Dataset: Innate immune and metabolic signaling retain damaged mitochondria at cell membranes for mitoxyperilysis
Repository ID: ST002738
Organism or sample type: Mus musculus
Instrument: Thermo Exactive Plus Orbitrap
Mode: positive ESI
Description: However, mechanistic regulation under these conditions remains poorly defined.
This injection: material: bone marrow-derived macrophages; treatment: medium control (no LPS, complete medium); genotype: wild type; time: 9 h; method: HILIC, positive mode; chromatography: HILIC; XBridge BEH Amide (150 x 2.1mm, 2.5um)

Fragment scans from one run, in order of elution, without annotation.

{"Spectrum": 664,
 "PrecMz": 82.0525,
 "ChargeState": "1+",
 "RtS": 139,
 "masses": [82.0526, 55.0375, 54.0342, 67.0291, 55.0312],
 "heights": [999, 699, 297, 159, 94]}

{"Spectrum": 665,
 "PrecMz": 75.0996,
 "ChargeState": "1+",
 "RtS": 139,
 "masses": [75.0998],
 "heights": [999]}

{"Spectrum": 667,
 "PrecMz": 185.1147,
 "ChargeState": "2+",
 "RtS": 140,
 "masses": [185.1149, 72.0808, 114.0914, 141.1387, 98.0965, 74.0965, 168.1383, 142.1228, 70.0652, 58.0654, 112.0995, 140.1071, 69.0699, 86.0964, 96.0807, 124.1122, 126.1279, 100.1121, 128.1070],
 "heights": [999, 989, 656, 563, 230, 224, 192, 185, 160, 81, 53, 49, 45, 45, 45, 43, 42, 24, 21]}

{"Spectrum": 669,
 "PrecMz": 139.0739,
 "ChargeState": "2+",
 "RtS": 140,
 "masses": [98.0475, 98.0965, 111.0917, 97.0761, 70.0652, 96.0808, 57.0212, 122.0965, 139.0747, 110.0839, 124.0996, 81.0699, 111.0077, 94.0652, 58.0291, 84.0808, 98.0713, 68.9973],
 "heights": [999, 926, 817, 795, 267, 240, 204, 193, 183, 114, 103, 100, 89, 86, 85, 77, 76, 74]}

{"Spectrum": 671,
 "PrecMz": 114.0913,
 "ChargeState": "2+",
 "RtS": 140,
 "masses": [114.0914, 72.0809, 86.0601, 70.0652, 58.0654, 97.0842, 71.0686, 86.0965, 74.0475, 96.0808, 55.0546, 79.0543, 69.0700, 56.0498],
 "heights": [999, 795, 238, 162, 145, 110, 72, 69, 65, 55, 39, 23, 22, 19]}

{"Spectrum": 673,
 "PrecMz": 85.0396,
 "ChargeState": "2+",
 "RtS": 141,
 "masses": [85.0397, 85.0761],
 "heights": [999, 13]}

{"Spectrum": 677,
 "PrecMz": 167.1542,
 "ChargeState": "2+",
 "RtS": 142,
 "masses": [125.0822, 167.1543, 122.0965, 124.1122, 125.1073, 112.1121, 70.0652, 96.0807],
 "heights": [999, 969, 164, 68, 29, 27, 23, 21]}

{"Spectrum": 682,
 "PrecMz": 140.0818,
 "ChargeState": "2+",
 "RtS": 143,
 "masses": [58.0290, 99.0553, 98.0713, 140.0820, 122.0713, 57.0451, 81.0210, 72.0809],
 "heights": [999, 405, 312, 304, 152, 59, 52, 21]}

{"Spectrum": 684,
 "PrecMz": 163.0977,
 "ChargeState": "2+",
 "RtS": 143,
 "masses": [54.0342, 81.0448, 122.0713, 163.0979, 89.0597, 57.0702, 140.0819, 82.0525, 55.0545, 136.0871, 123.0791, 107.0704, 101.0961],
 "heights": [999, 745, 567, 479, 174, 129, 73, 68, 53, 31, 31, 23, 21]}

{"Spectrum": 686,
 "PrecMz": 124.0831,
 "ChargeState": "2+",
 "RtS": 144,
 "masses": [124.0870, 83.0604, 83.0560, 83.0240, 82.0526, 73.8177],
 "heights": [999, 47, 21, 16, 12, 6]}

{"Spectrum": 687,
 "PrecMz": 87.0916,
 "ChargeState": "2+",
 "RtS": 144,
 "masses": [87.0917, 70.0652, 59.0606],
 "heights": [999, 401, 34]}

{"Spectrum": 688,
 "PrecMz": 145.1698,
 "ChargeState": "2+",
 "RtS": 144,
 "masses": [100.1121, 58.0654, 121.9662, 145.1700, 62.9293, 72.0808, 89.0597, 57.0702, 103.9555],
 "heights": [999, 569, 459, 169, 70, 47, 40, 33, 22]}

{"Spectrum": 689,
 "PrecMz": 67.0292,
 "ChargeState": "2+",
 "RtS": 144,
 "masses": [67.0292, 67.0544],
 "heights": [999, 12]}

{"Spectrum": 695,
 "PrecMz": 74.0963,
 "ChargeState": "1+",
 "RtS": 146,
 "masses": [74.0965],
 "heights": [999]}

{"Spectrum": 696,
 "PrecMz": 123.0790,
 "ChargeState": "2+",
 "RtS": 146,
 "masses": [82.0526, 123.0791],
 "heights": [999, 55]}

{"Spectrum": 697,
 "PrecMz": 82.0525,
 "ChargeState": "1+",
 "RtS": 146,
 "masses": [55.0375, 82.0526, 54.0342, 67.0291, 70.0345, 63.9139],
 "heights": [999, 998, 735, 466, 449, 387]}

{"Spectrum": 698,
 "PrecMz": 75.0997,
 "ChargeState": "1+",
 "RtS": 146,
 "masses": [75.0998, 75.0554],
 "heights": [999, 6]}

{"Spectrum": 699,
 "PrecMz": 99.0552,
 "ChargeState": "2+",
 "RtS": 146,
 "masses": [99.0553, 58.0290, 72.0444, 57.0451, 56.0498, 82.0481, 82.0652, 58.0654, 58.0528, 81.0699, 71.0604, 57.0576, 54.0342, 55.0375, 55.0545, 82.0731, 81.0447, 71.0491, 84.0557, 71.0685, 70.0651, 106.3863],
 "heights": [999, 411, 254, 203, 149, 141, 106, 68, 50, 47, 43, 38, 23, 18, 15, 14, 14, 13, 13, 12, 10, 9]}

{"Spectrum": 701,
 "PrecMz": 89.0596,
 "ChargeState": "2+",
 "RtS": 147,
 "masses": [89.0597, 72.0444, 72.0808, 71.0685, 58.0289, 107.3731, 103.5659, 87.2246, 96.8563, 64.2319, 62.1865, 62.5654, 52.3890, 53.5478],
 "heights": [999, 233, 98, 67, 52, 45, 43, 42, 40, 37, 36, 36, 36, 35]}

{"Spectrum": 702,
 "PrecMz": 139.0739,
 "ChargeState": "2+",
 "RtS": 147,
 "masses": [98.0475, 98.0964, 111.0917, 97.0761, 70.0652, 96.0807, 57.0212, 122.0964, 139.0745, 58.0290, 124.0995, 84.0808, 81.0699, 110.0838, 94.0652, 56.0498, 68.9972, 111.0076],
 "heights": [999, 842, 750, 663, 244, 206, 200, 173, 171, 106, 104, 104, 97, 87, 84, 80, 77, 68]}

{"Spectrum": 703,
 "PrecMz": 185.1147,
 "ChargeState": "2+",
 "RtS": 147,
 "masses": [72.0808, 185.1149, 114.0914, 141.1387, 74.0964, 98.0964, 142.1228, 168.1383, 70.0652, 112.0995, 126.1278, 96.0807, 58.0653, 140.1070, 124.1120, 72.0444, 97.0760, 100.1121, 128.1071, 57.0702],
 "heights": [999, 966, 587, 487, 325, 221, 196, 180, 160, 71, 65, 57, 52, 46, 41, 36, 32, 22, 21, 21]}

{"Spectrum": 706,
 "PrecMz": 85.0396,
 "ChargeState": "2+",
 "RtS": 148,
 "masses": [85.0397, 68.0496],
 "heights": [999, 7]}

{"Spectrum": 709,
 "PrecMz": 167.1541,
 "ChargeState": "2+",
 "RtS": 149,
 "masses": [125.0822, 167.1543, 122.0964, 124.1121, 125.1073, 112.1120, 70.0652],
 "heights": [999, 739, 129, 54, 23, 22, 20]}

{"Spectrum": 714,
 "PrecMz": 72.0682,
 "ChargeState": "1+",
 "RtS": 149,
 "masses": [55.0546, 55.0420, 57.0576, 54.0341, 56.0497],
 "heights": [999, 534, 361, 156, 130]}

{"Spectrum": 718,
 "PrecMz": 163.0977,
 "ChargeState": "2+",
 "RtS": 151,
 "masses": [54.0342, 81.0447, 122.0713, 163.0978, 57.0702, 89.0596, 55.0545, 82.0525, 140.0820, 107.0703],
 "heights": [999, 748, 617, 312, 177, 124, 71, 57, 49, 21]}

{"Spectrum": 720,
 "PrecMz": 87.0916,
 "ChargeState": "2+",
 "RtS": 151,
 "masses": [87.0917, 70.0652, 59.0606],
 "heights": [999, 384, 30]}

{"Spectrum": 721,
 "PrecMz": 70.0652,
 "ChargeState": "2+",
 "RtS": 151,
 "masses": [70.0652, 68.0496, 55.0420, 53.0389],
 "heights": [999, 64, 47, 7]}

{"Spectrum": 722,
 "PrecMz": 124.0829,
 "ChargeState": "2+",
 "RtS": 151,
 "masses": [83.0604, 83.0559, 83.0239, 82.0525, 73.8157],
 "heights": [999, 383, 326, 235, 132]}

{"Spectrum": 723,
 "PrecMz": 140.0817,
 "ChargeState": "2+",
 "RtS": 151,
 "masses": [58.0290, 99.0553, 140.0819, 98.0713, 122.0713, 57.0450, 81.0209, 72.0808, 98.0965, 70.0652],
 "heights": [999, 383, 261, 247, 104, 53, 42, 31, 22, 22]}

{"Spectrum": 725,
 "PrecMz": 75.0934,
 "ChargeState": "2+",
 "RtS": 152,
 "masses": [75.0998, 75.0553],
 "heights": [999, 9]}

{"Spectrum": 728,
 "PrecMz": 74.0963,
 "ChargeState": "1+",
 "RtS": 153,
 "masses": [74.0964],
 "heights": [999]}

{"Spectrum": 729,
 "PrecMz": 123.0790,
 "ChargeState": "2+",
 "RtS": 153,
 "masses": [82.0526, 123.0791],
 "heights": [999, 57]}

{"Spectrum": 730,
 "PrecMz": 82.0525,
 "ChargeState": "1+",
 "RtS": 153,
 "masses": [82.0526, 55.0375, 54.0341, 67.0292, 59.9195],
 "heights": [999, 831, 604, 112, 110]}

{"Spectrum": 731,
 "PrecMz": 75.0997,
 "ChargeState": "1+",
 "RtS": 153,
 "masses": [75.0998, 75.0553],
 "heights": [999, 5]}

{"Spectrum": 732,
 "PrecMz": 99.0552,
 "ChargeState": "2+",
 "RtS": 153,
 "masses": [99.0553, 58.0290, 72.0444, 57.0450, 82.0481, 56.0498, 58.0529, 81.0699, 82.0651, 71.0604, 58.0654, 57.0575, 82.0418, 54.0341, 81.0448, 55.0375, 84.0556, 79.0543, 55.0545, 82.0733, 71.0491, 73.7774],
 "heights": [999, 366, 206, 185, 132, 71, 53, 45, 45, 41, 34, 27, 26, 17, 16, 13, 13, 10, 9, 9, 8, 8]}

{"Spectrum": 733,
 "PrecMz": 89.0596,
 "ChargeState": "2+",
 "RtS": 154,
 "masses": [89.0597, 72.0444, 71.0686, 58.0290, 72.0809, 91.9055, 78.0718, 73.6347, 77.1294, 51.9408],
 "heights": [999, 182, 62, 50, 48, 41, 40, 37, 36, 30]}

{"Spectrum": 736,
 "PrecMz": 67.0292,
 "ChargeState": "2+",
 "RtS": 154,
 "masses": [67.0292, 67.0543],
 "heights": [999, 9]}

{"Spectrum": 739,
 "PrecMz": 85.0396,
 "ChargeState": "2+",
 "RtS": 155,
 "masses": [85.0396, 85.0760],
 "heights": [999, 10]}

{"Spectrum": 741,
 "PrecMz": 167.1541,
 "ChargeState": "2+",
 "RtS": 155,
 "masses": [125.0822, 167.1543, 122.0964, 124.1121, 112.1121, 125.1073],
 "heights": [999, 655, 117, 46, 23, 20]}

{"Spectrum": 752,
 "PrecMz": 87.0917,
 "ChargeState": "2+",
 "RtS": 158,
 "masses": [87.0917, 70.0652, 59.0607],
 "heights": [999, 385, 26]}

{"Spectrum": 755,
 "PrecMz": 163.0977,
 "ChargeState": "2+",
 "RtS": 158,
 "masses": [54.0342, 81.0448, 122.0713, 163.0979, 57.0702, 89.0597, 55.0546, 136.0871, 82.0526, 140.0819, 83.0855, 107.0704, 123.0793, 101.0963],
 "heights": [999, 770, 628, 430, 217, 166, 88, 57, 50, 45, 27, 27, 24, 22]}

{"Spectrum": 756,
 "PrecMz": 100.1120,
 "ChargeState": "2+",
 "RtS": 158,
 "masses": [100.1121, 58.0654, 72.0683, 58.0529, 72.0808, 55.0546, 83.0240, 59.0607, 56.0498, 83.0855, 71.0730],
 "heights": [999, 898, 218, 194, 160, 105, 37, 31, 23, 21, 19]}

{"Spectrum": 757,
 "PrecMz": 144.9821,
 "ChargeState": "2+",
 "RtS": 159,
 "masses": [100.1121, 58.0654, 121.9662, 62.9293, 72.0808, 89.0597],
 "heights": [999, 553, 429, 59, 53, 24]}

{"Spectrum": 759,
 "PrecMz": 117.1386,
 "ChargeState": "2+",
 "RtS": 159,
 "masses": [100.1121, 58.0654, 72.0808, 117.1386, 73.0842, 75.0554, 72.0444, 99.0998, 55.0546],
 "heights": [999, 933, 601, 418, 251, 58, 30, 29, 27]}

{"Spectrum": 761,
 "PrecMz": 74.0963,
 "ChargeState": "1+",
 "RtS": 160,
 "masses": [74.0965],
 "heights": [999]}

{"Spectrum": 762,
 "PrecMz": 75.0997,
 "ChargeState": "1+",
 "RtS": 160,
 "masses": [75.0998, 75.0554],
 "heights": [999, 6]}

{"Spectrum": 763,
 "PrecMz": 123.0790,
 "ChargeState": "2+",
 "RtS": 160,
 "masses": [82.0526, 123.0791],
 "heights": [999, 49]}

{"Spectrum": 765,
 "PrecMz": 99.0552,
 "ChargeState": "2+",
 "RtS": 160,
 "masses": [99.0553, 58.0291, 57.0451, 72.0445, 82.0481, 56.0498, 58.0529, 81.0700, 58.0654, 71.0605, 57.0576, 55.0375, 82.0651, 81.0448, 54.0342, 71.0492, 71.0686, 70.0652],
 "heights": [999, 406, 248, 236, 159, 60, 59, 52, 37, 37, 32, 30, 25, 20, 19, 19, 10, 9]}

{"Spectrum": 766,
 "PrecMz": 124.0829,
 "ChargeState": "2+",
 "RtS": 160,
 "masses": [83.0604, 83.0560, 83.0240, 82.0526],
 "heights": [999, 410, 294, 168]}

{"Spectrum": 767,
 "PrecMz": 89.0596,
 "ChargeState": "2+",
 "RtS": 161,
 "masses": [89.0597, 72.0444, 72.0808, 71.0687, 85.2335, 81.6141, 66.3904, 50.2663, 68.6172, 55.6970, 58.0290, 91.9304, 50.7255, 78.3530, 71.2451, 56.1476, 62.3558, 65.1165],
 "heights": [999, 166, 88, 69, 38, 34, 34, 32, 31, 31, 31, 31, 30, 30, 30, 29, 28, 28]}

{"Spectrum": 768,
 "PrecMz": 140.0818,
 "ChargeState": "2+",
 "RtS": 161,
 "masses": [58.0290, 99.0553, 98.0713, 140.0819, 122.0713, 81.0209, 57.0451, 72.0808, 70.0652],
 "heights": [999, 404, 336, 314, 157, 63, 61, 39, 24]}

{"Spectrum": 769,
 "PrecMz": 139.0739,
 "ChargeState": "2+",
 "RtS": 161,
 "masses": [98.0965, 111.0917, 97.0761, 98.0475, 70.0652, 96.0808, 122.0964, 124.0994, 84.0808, 139.0745, 81.0699, 110.0839, 94.0651, 68.0496],
 "heights": [999, 923, 879, 473, 302, 234, 227, 115, 112, 106, 104, 100, 96, 82]}

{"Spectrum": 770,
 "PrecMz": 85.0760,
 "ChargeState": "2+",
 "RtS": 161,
 "masses": [85.0397, 85.0761],
 "heights": [999, 29]}

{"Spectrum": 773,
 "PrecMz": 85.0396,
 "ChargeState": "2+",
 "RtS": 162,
 "masses": [85.0396, 85.0760],
 "heights": [999, 25]}

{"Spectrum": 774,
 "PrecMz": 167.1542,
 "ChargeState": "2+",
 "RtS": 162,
 "masses": [167.1543, 125.0822, 122.0965, 124.1122, 125.1074, 112.1120, 70.0652, 96.0808, 139.1231, 150.1277, 98.0964, 126.1278, 72.0808, 138.1152],
 "heights": [999, 222, 172, 67, 33, 28, 27, 23, 17, 11, 10, 9, 7, 7]}

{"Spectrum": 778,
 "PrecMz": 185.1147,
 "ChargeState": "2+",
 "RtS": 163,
 "masses": [185.1150, 72.0808, 114.0914, 141.1387, 98.0965, 142.1228, 168.1382, 74.0964, 70.0652, 58.0654, 96.0807, 124.1120, 126.1277, 125.1072, 112.0995, 140.1071, 57.0337, 86.0964],
 "heights": [999, 895, 592, 383, 212, 196, 165, 157, 144, 90, 56, 49, 41, 41, 40, 39, 20, 18]}

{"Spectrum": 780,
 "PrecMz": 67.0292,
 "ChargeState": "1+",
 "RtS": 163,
 "masses": [67.0292, 67.0543],
 "heights": [999, 12]}

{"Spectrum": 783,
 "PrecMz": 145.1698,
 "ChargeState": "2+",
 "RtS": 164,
 "masses": [100.1121, 58.0654, 121.9662, 145.1700, 72.0808, 62.9293, 89.0597, 57.0702],
 "heights": [999, 593, 369, 181, 53, 52, 26, 20]}

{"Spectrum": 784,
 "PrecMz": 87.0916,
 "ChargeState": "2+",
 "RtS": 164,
 "masses": [87.0917, 70.0652, 59.0607],
 "heights": [999, 395, 30]}

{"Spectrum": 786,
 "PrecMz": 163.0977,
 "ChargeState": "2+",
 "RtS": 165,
 "masses": [54.0342, 81.0448, 122.0713, 163.0979, 57.0702, 89.0597, 140.0821, 136.0871, 55.0546, 82.0526, 123.0791, 95.0604],
 "heights": [999, 657, 575, 283, 112, 99, 44, 43, 39, 36, 23, 22]}

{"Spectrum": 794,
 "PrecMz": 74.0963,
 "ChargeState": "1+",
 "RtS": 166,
 "masses": [74.0965],
 "heights": [999]}

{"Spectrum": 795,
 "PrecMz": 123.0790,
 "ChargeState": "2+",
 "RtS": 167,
 "masses": [82.0526, 123.0791],
 "heights": [999, 51]}

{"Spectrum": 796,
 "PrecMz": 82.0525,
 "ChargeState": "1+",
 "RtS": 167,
 "masses": [82.0525, 55.0375, 54.0341],
 "heights": [999, 701, 465]}
